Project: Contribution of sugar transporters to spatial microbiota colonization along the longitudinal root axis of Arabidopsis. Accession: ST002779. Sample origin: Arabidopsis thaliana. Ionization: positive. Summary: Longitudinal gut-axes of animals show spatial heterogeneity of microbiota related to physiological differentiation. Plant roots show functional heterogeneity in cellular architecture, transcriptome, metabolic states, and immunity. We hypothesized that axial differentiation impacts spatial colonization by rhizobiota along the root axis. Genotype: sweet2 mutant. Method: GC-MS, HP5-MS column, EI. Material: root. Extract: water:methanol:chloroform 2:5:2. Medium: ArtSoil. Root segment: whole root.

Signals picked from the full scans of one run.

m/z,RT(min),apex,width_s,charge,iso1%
243.1,14.35,5.6e3,4,-,-
219.1,14.35,5.0e3,9,-,-
347.1,14.35,4.2e3,2,-,-
220.0,14.35,2.4e3,6,-,-
333.1,14.35,2.1e3,6,-,-
279.1,14.37,3.5e3,2,-,-
221.1,14.39,7.6e3,2,1,26
295.1,14.39,2.6e3,2,1,31
159.0,14.39,2.3e3,2,-,-
281.0,14.39,2.5e3,3,1,28
271.1,14.39,3.9e3,2,-,-
242.0,14.39,3.0e3,2,-,-
307.1,14.40,2.4e3,2,1,32
255.0,14.42,1.8e3,2,-,-
345.1,14.42,3.4e3,3,-,-
146.1,14.43,6.5e3,3,-,-
327.0,14.43,4.1e3,2,1,29
405.1,14.43,3.2e3,2,-,-
156.0,14.43,3.4e3,3,-,-
213.1,14.44,1.3e4,2,1,22
202.0,14.44,1.6e3,2,-,-
227.1,14.44,3.2e3,2,-,-
84.0,14.45,2.7e3,3,-,-
241.0,14.46,1.7e3,2,-,-
248.0,14.48,2.5e3,2,-,-
179.0,14.48,2.4e3,2,-,-
85.1,14.48,5.4e3,3,-,-
71.1,14.48,6.0e3,3,-,-
263.1,14.48,2.7e3,2,-,-
232.0,14.50,2.0e3,4,-,-
246.1,14.50,7.6e3,2,-,-
258.0,14.50,4.4e3,2,-,-
247.1,14.50,3.6e3,2,-,-
176.0,14.50,2.9e3,2,-,-
89.0,14.51,6.9e3,3,-,-
231.0,14.51,6.1e3,2,-,-
172.1,14.51,3.7e3,4,-,-
156.0,14.51,2.6e3,3,-,-
288.1,14.51,2.7e3,3,1,29
244.0,14.51,2.2e3,4,-,-
330.0,14.52,1.5e3,2,-,-
389.1,14.53,3.6e3,2,-,-
277.1,14.53,6.7e3,2,1,30
242.0,14.53,5.5e3,2,-,-
298.0,14.53,1.9e3,2,-,-
364.1,14.53,4.5e3,2,-,-
335.1,14.53,3.5e3,2,-,-
390.1,14.53,2.2e3,2,-,-
202.0,14.54,1.9e3,3,-,-
216.0,14.54,1.5e3,4,-,-
81.0,14.58,1.5e3,3,-,-
221.1,14.58,5.6e3,2,-,-
345.1,14.58,3.8e3,2,-,-
466.2,14.58,1.7e3,2,-,-
365.1,14.59,9.0e3,2,1,32
301.1,14.59,3.8e3,2,-,-
361.1,14.59,3.4e3,2,1,35
375.1,14.59,3.3e3,2,1,40
163.0,14.59,3.3e3,3,-,-
233.1,14.59,2.9e3,2,-,-
271.0,14.59,2.7e3,2,-,-
346.1,14.59,1.8e3,2,-,-
222.0,14.59,1.6e3,3,-,-
319.1,14.59,1.1e4,2,1,32
220.1,14.59,9.8e3,2,-,-
229.1,14.59,6.9e3,2,-,-
89.0,14.59,6.2e3,3,-,-
435.2,14.59,5.8e3,2,1,35
169.0,14.59,3.2e3,2,-,-
197.0,14.59,2.3e3,2,-,-
291.1,14.59,2.2e3,2,-,-
406.1,14.59,2.2e3,2,-,-
177.0,14.59,2.1e3,3,-,-
88.0,14.59,1.8e3,2,-,-
348.1,14.59,1.6e3,2,-,-
191.1,14.59,1.2e4,2,1,20
159.0,14.59,1.2e4,2,-,-
335.1,14.59,7.9e3,2,1,28
231.1,14.59,6.0e3,2,-,-
230.1,14.59,6.0e3,2,-,-
85.0,14.59,5.0e3,3,-,-
160.0,14.59,4.4e3,2,-,-
155.0,14.59,4.1e3,2,-,-
118.0,14.59,3.5e3,2,-,-
145.0,14.59,3.2e3,2,-,-
161.0,14.59,2.9e3,2,-,-
272.0,14.59,2.5e3,2,-,-
341.1,14.59,2.5e3,2,-,-
176.0,14.59,2.2e3,2,-,-
286.0,14.59,2.1e3,2,-,-
227.0,14.59,2.1e3,2,-,-
273.1,14.59,2.0e3,2,-,-
240.0,14.59,1.6e3,2,-,-
269.0,14.59,1.5e3,3,-,-
99.0,14.60,1.3e4,2,-,-
259.1,14.60,1.2e4,2,-,-
242.1,14.60,1.1e4,2,-,-
143.0,14.60,9.7e3,2,-,-
246.1,14.60,9.7e3,2,-,-
203.0,14.60,9.7e3,2,-,-
158.0,14.60,9.4e3,2,-,-
115.0,14.60,9.4e3,2,-,-
318.1,14.60,9.4e3,2,-,-
288.1,14.60,8.5e3,2,-,-
215.1,14.60,7.8e3,2,-,-
260.1,14.60,7.5e3,2,-,-
175.1,14.60,7.4e3,2,-,-
86.0,14.60,6.9e3,2,-,-
315.1,14.60,6.8e3,2,-,-
303.1,14.60,6.5e3,2,-,-
257.1,14.60,6.2e3,2,-,-
200.1,14.60,5.5e3,2,-,-
70.0,14.60,5.2e3,2,-,-
84.0,14.60,4.9e3,2,-,-
314.1,14.60,4.8e3,2,-,-
216.1,14.60,4.3e3,2,-,-
199.0,14.60,3.9e3,2,-,-
285.0,14.60,3.7e3,2,-,-
198.0,14.60,3.4e3,2,-,-
114.0,14.60,3.2e3,2,-,-
228.0,14.60,3.2e3,3,-,-
185.0,14.60,3.0e3,2,-,-
208.0,14.60,2.9e3,2,-,-
241.0,14.60,2.8e3,2,-,-
213.0,14.60,2.7e3,2,-,-
445.2,14.60,2.5e3,1,-,-
170.1,14.60,2.3e3,2,-,-
304.1,14.60,2.3e3,2,-,-
290.1,14.60,2.2e3,1,-,-
156.0,14.60,2.2e3,3,-,-
98.0,14.60,2.0e3,3,-,-
270.0,14.60,1.7e3,2,-,-
168.0,14.60,1.6e3,2,-,-
287.0,14.60,1.5e3,2,-,-
102.0,14.60,9.9e3,2,-,-
186.1,14.60,6.9e3,2,-,-
302.1,14.60,6.7e3,2,-,-
329.1,14.60,5.4e3,2,-,-
141.0,14.60,3.9e3,2,-,-
289.1,14.60,3.9e3,2,-,-
144.0,14.60,3.4e3,2,-,-
214.1,14.60,3.0e3,2,-,-
232.0,14.60,2.5e3,2,-,-
256.0,14.60,1.7e3,2,-,-
364.1,14.61,3.2e3,2,-,-
505.2,14.64,2.3e3,2,1,28
520.3,14.64,1.3e4,2,1,30
403.2,14.64,7.9e3,2,1,40
402.1,14.64,1.7e3,2,-,-
503.2,14.64,7.4e3,2,1,51
160.0,14.65,3.0e3,2,-,-
236.0,14.68,2.2e3,2,-,-
303.1,14.68,2.0e3,4,-,-
271.1,14.68,2.0e3,3,-,-
422.2,14.68,1.8e3,2,-,-
435.2,14.68,3.5e3,2,1,43
361.1,14.68,2.2e3,3,-,-
345.1,14.68,2.7e3,2,-,-
317.1,14.68,2.5e3,2,-,-
379.1,14.69,1.9e3,2,1,30
295.1,14.70,1.1e4,2,1,27
178.0,14.70,2.7e3,2,-,-
146.1,14.70,4.9e3,2,-,-
188.1,14.73,7.0e3,3,-,-
61.0,14.74,3.8e3,3,-,-
111.0,14.74,2.5e3,3,-,-
347.1,14.74,2.1e3,3,-,-
249.0,14.74,2.0e3,2,-,-
115.0,14.75,1.1e4,2,-,-
169.0,14.75,7.1e3,2,-,-
87.0,14.75,6.2e3,2,-,-
144.0,14.75,6.0e3,2,-,-
85.0,14.75,5.8e3,3,-,-
84.0,14.75,4.3e3,3,-,-
67.0,14.75,4.2e3,3,-,-
432.2,14.75,3.8e3,2,-,-
241.1,14.75,3.5e3,3,-,-
257.1,14.75,3.4e3,2,-,-
434.2,14.75,2.8e3,2,-,-
140.0,14.75,2.5e3,2,-,-
315.1,14.75,2.2e3,2,-,-
68.0,14.75,2.2e3,2,-,-
314.1,14.75,2.1e3,2,-,-
523.3,14.75,1.9e3,2,-,-
366.2,14.75,1.4e4,2,1,33
276.1,14.75,1.4e4,2,-,-
243.1,14.75,1.4e4,2,-,-
466.3,14.75,1.3e4,2,1,38
83.0,14.75,1.3e4,2,-,-
215.1,14.75,1.3e4,2,-,-
332.1,14.75,1.2e4,2,-,-
128.1,14.75,1.2e4,2,-,-
116.1,14.75,1.2e4,2,-,-
202.1,14.75,1.2e4,2,-,-
279.1,14.75,1.1e4,2,1,27
245.1,14.75,1.1e4,2,-,-
256.1,14.75,1.0e4,2,-,-
132.0,14.75,9.9e3,2,-,-
333.1,14.75,9.6e3,2,-,-
302.1,14.75,9.6e3,2,-,-
